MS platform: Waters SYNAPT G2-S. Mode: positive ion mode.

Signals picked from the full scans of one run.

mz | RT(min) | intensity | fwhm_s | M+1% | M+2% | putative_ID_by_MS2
251.137 | 1.45 | 5.3e3 | 15 | - | - |
218.139 | 1.45 | 4.2e3 | 15 | - | - |
184.060 | 1.45 | 3.9e3 | 15 | - | - |
186.056 | 1.45 | 3.8e3 | 15 | - | - |
261.098 | 1.45 | 3.1e3 | 15 | - | - |
148.040 | 1.45 | 2.4e3 | 20 | - | - |
244.062 | 1.45 | 2.1e3 | 28 | - | - |
136.062 | 1.51 | 1.1e4 | 12 | - | - |
268.104 | 1.51 | 1.0e4 | 12 | - | - |
257.113 | 1.51 | 9.0e3 | 16 | - | - |
407.116 | 1.51 | 8.9e3 | 16 | 13 | - |
152.033 | 1.51 | 7.0e3 | 25 | - | - |
260.149 | 1.51 | 6.7e3 | 16 | - | - |
242.046 | 1.51 | 4.6e3 | 12 | - | - |
168.063 | 1.51 | 4.2e3 | 25 | - | - |
110.061 | 1.51 | 2.6e3 | 20 | - | - |
262.165 | 1.65 | 5.2e4 | 17 | - | - |
249.085 | 1.65 | 1.1e4 | 20 | - | - |
227.103 | 1.65 | 6.3e3 | 25 | - | - |
150.092 | 1.65 | 2.9e3 | 20 | - | - |
167.057 | 1.70 | 1.0e5 | 13 | - | - | C6H7N4O2+
367.150 | 1.70 | 9.2e4 | 17 | - | - | C17H23N2O7+
182.079 | 1.70 | 2.9e4 | 20 | - | - |
275.110 | 1.70 | 1.3e4 | 25 | - | - |
334.113 | 1.70 | 1.3e4 | 17 | - | - |
110.035 | 1.70 | 1.0e4 | 17 | - | - |
247.108 | 1.70 | 9.4e3 | 25 | - | - |
381.079 | 1.70 | 8.4e3 | 22 | - | - |
245.150 | 1.70 | 5.7e3 | 22 | - | - |
222.075 | 1.70 | 2.8e3 | 34 | - | - |
334.186 | 1.70 | 2.8e3 | 17 | - | - |
240.085 | 1.70 | 2.7e3 | 25 | - | - |
120.081 | 1.78 | 1.3e5 | 17 | - | - |
327.069 | 1.78 | 1.1e5 | 17 | - | - |
121.029 | 1.78 | 6.8e4 | 22 | - | - |
290.160 | 1.78 | 4.8e4 | 17 | 15 | - |
253.116 | 1.78 | 4.4e4 | 25 | - | - |
401.142 | 1.78 | 4.3e4 | 17 | - | - |
218.043 | 1.78 | 2.5e4 | 22 | - | - |
417.101 | 1.78 | 2.4e4 | 17 | - | - |
256.118 | 1.78 | 2.3e4 | 24 | - | - |
103.055 | 1.78 | 1.4e4 | 24 | - | - |
169.098 | 1.78 | 9.6e3 | 17 | - | - |
240.124 | 1.78 | 9.3e3 | 17 | - | - |
107.050 | 1.78 | 7.8e3 | 17 | - | - |
194.118 | 1.78 | 6.3e3 | 17 | - | - |
192.102 | 1.78 | 5.0e3 | 13 | - | - |
137.046 | 1.78 | 4.7e3 | 20 | - | - |
234.008 | 1.78 | 3.7e3 | 25 | - | - |
375.225 | 1.78 | 3.1e3 | 17 | - | - |
240.025 | 1.78 | 2.5e3 | 25 | - | - |
241.068 | 1.78 | 2.4e3 | 17 | - | - |
213.074 | 1.78 | 2.2e3 | 25 | - | - |
167.089 | 1.78 | 2.0e3 | 32 | - | - |
201.124 | 1.84 | 1.3e5 | 12 | - | - |
132.045 | 1.84 | 5.0e4 | 12 | - | - |
303.095 | 1.84 | 4.9e4 | 20 | - | - |
302.160 | 1.84 | 2.8e4 | 13 | - | - |
269.111 | 1.84 | 2.3e4 | 12 | - | - |
243.134 | 1.84 | 1.9e4 | 17 | - | - |
229.118 | 1.84 | 1.7e4 | 20 | - | - |
173.081 | 1.84 | 1.1e4 | 20 | - | - |
181.092 | 1.84 | 9.8e3 | 17 | - | - |
217.105 | 1.84 | 8.0e3 | 13 | - | - |
152.071 | 1.84 | 4.7e3 | 24 | - | - |
206.044 | 1.84 | 4.4e3 | 41 | - | - |
138.092 | 1.84 | 4.2e3 | 29 | - | - |
286.072 | 1.84 | 3.3e3 | 13 | - | - |
147.077 | 1.84 | 3.3e3 | 17 | - | - |
326.159 | 1.84 | 3.2e3 | 37 | - | - |
307.126 | 1.84 | 3.1e3 | 37 | - | - |
156.077 | 1.84 | 2.7e3 | 24 | - | - |
212.091 | 1.84 | 2.7e3 | 13 | - | - |
347.225 | 1.84 | 2.2e3 | 42 | - | - |
180.102 | 1.84 | 2.1e3 | 51 | - | - |
125.072 | 1.84 | 2.1e3 | 24 | - | - |
181.072 | 1.93 | 1.3e6 | 12 | - | - |
188.071 | 1.93 | 4.7e5 | 12 | - | - |
146.061 | 1.93 | 2.0e5 | 16 | - | - |
399.125 | 1.93 | 6.7e4 | 12 | 16 | - |
207.111 | 1.93 | 6.5e4 | 16 | - | - |
205.097 | 1.93 | 5.9e4 | 20 | - | - |
118.066 | 1.93 | 5.6e4 | 16 | - | - |
170.060 | 1.93 | 2.7e4 | 34 | - | - |
132.102 | 1.93 | 2.4e4 | 16 | - | - |
130.050 | 1.93 | 2.2e4 | 16 | - | - |
314.159 | 1.93 | 1.4e4 | 24 | - | - |
115.054 | 1.93 | 7.7e3 | 29 | - | - |
255.084 | 1.93 | 7.0e3 | 20 | - | - |
326.086 | 1.93 | 6.8e3 | 24 | - | - |
344.207 | 1.93 | 6.8e3 | 16 | - | - |
267.133 | 1.93 | 6.6e3 | 16 | - | - |
150.055 | 1.93 | 6.5e3 | 16 | - | - |
255.134 | 1.93 | 5.4e3 | 16 | - | - |
160.076 | 1.93 | 4.6e3 | 16 | - | - |
299.110 | 1.93 | 3.7e3 | 25 | - | - |
165.091 | 1.93 | 3.3e3 | 41 | - | - |
211.108 | 1.93 | 3.0e3 | 25 | - | - |
236.092 | 1.93 | 2.2e3 | 29 | - | - |
333.115 | 1.99 | 1.2e5 | 17 | - | - |
211.058 | 1.99 | 7.4e4 | 16 | - | - |
385.146 | 1.99 | 7.1e4 | 17 | 17 | - |
281.113 | 1.99 | 3.8e4 | 20 | - | - |
162.055 | 1.99 | 3.2e4 | 17 | - | - |
136.061 | 1.99 | 2.8e4 | 12 | - | - |
151.039 | 1.99 | 2.3e4 | 12 | - | - |
325.126 | 1.99 | 1.9e4 | 24 | 26 | - |
235.108 | 1.99 | 1.6e4 | 17 | - | - |
387.160 | 1.99 | 7.2e3 | 21 | - | - |
134.061 | 1.99 | 6.6e3 | 25 | - | - |
183.113 | 1.99 | 5.9e3 | 29 | - | - |
423.088 | 1.99 | 5.3e3 | 29 | - | - |
269.149 | 1.99 | 3.5e3 | 42 | - | - |
176.071 | 1.99 | 3.5e3 | 17 | - | - |
238.107 | 1.99 | 3.1e3 | 25 | - | - |
194.080 | 1.99 | 2.7e3 | 25 | - | - |
210.113 | 1.99 | 2.1e3 | 29 | - | - |
296.111 | 1.99 | 2.1e3 | 25 | - | - |
171.063 | 2.05 | 9.2e4 | 12 | - | - |
317.120 | 2.05 | 2.5e4 | 21 | - | - |
147.044 | 2.05 | 2.1e4 | 21 | - | - |
272.093 | 2.05 | 1.7e4 | 17 | 20 | - |
346.222 | 2.05 | 1.3e4 | 46 | - | - |
193.046 | 2.05 | 9.8e3 | 21 | - | - |
153.055 | 2.05 | 9.3e3 | 16 | - | - |
127.039 | 2.05 | 9.2e3 | 24 | - | - |
338.087 | 2.05 | 7.9e3 | 17 | - | - |
237.073 | 2.05 | 7.9e3 | 29 | - | - |
165.055 | 2.05 | 7.6e3 | 16 | - | - |
327.141 | 2.05 | 6.2e3 | 12 | - | - |
427.157 | 2.05 | 5.8e3 | 21 | - | - |
195.064 | 2.05 | 5.4e3 | 16 | - | - |
425.141 | 2.05 | 5.3e3 | 33 | - | - |
403.156 | 2.05 | 4.5e3 | 25 | - | - |
285.130 | 2.05 | 4.5e3 | 12 | - | - |
441.172 | 2.05 | 3.5e3 | 41 | - | - |
119.050 | 2.05 | 3.3e3 | 24 | - | - |
164.071 | 2.05 | 2.7e3 | 29 | - | - |
151.076 | 2.05 | 2.4e3 | 41 | - | - |
252.085 | 2.05 | 2.3e3 | 46 | - | - |
313.162 | 2.05 | 2.1e3 | 32 | - | - |
263.139 | 2.13 | 2.0e4 | 17 | - | - |
381.114 | 2.13 | 1.3e4 | 21 | 21 | - |
263.102 | 2.13 | 1.0e4 | 29 | - | - |
429.208 | 2.13 | 7.4e3 | 17 | - | - |
116.071 | 2.13 | 7.0e3 | 29 | - | - |
149.060 | 2.13 | 6.6e3 | 25 | - | - |
254.100 | 2.13 | 6.4e3 | 25 | - | - |
423.126 | 2.13 | 5.5e3 | 13 | - | - |
311.147 | 2.13 | 5.4e3 | 17 | - | - |
137.060 | 2.13 | 5.4e3 | 29 | - | - |
225.074 | 2.13 | 5.1e3 | 21 | - | - |
197.129 | 2.13 | 5.1e3 | 24 | - | - |
197.092 | 2.13 | 4.7e3 | 33 | - | - |
271.097 | 2.13 | 4.7e3 | 17 | - | - |
393.078 | 2.13 | 4.5e3 | 22 | - | - |
179.070 | 2.13 | 4.1e3 | 29 | - | - |
227.126 | 2.13 | 3.7e3 | 17 | - | - |
443.187 | 2.13 | 3.3e3 | 54 | - | - |
249.111 | 2.13 | 3.1e3 | 37 | - | - |
205.085 | 2.13 | 2.9e3 | 42 | - | - |
395.094 | 2.19 | 5.7e4 | 13 | 17 | - |
383.131 | 2.19 | 4.1e4 | 17 | 17 | - |
207.065 | 2.19 | 2.2e4 | 29 | - | - |
219.063 | 2.19 | 1.9e4 | 17 | - | - |
255.103 | 2.19 | 1.6e4 | 22 | - | - |
407.094 | 2.19 | 1.5e4 | 17 | - | - |
231.063 | 2.19 | 1.2e4 | 24 | - | - |
439.157 | 2.19 | 1.1e4 | 25 | - | - |
427.193 | 2.19 | 9.4e3 | 29 | - | - |
342.191 | 2.19 | 8.2e3 | 22 | - | - |
379.099 | 2.19 | 7.1e3 | 22 | - | - |
207.100 | 2.19 | 6.4e3 | 22 | - | - |
177.055 | 2.19 | 6.0e3 | 36 | - | - |
133.102 | 2.19 | 5.9e3 | 17 | - | - |
225.123 | 2.19 | 5.7e3 | 25 | - | - |
279.084 | 2.19 | 5.4e3 | 32 | - | - |
175.087 | 2.19 | 5.1e3 | 29 | - | - |
181.085 | 2.19 | 4.5e3 | 22 | - | - |
209.115 | 2.19 | 4.2e3 | 33 | - | - |
163.076 | 2.19 | 4.0e3 | 25 | - | - |
313.126 | 2.19 | 3.9e3 | 25 | - | - |
149.096 | 2.19 | 3.2e3 | 49 | - | - |
135.081 | 2.19 | 3.1e3 | 25 | - | - |
119.086 | 2.19 | 3.0e3 | 37 | - | - |
257.099 | 2.19 | 3.0e3 | 29 | - | - |
359.132 | 2.19 | 2.9e3 | 25 | - | - |
167.107 | 2.19 | 2.7e3 | 25 | - | - |
105.070 | 2.19 | 2.4e3 | 33 | - | - |
351.068 | 2.19 | 2.3e3 | 45 | - | - |
235.060 | 2.19 | 2.2e3 | 34 | - | - |
437.142 | 2.19 | 2.2e3 | 20 | - | - |
130.051 | 2.27 | 1.1e6 | 13 | 5 | - |
265.117 | 2.27 | 6.8e5 | 13 | - | - | C13H16N2O4 [M+H]+
118.066 | 2.27 | 2.0e5 | 13 | - | - |
248.092 | 2.27 | 2.0e5 | 17 | - | - |
136.076 | 2.27 | 1.5e5 | 22 | - | - |
129.066 | 2.27 | 1.4e5 | 13 | - | - |
247.108 | 2.27 | 1.2e5 | 29 | - | - |
147.077 | 2.27 | 7.7e4 | 17 | - | - |
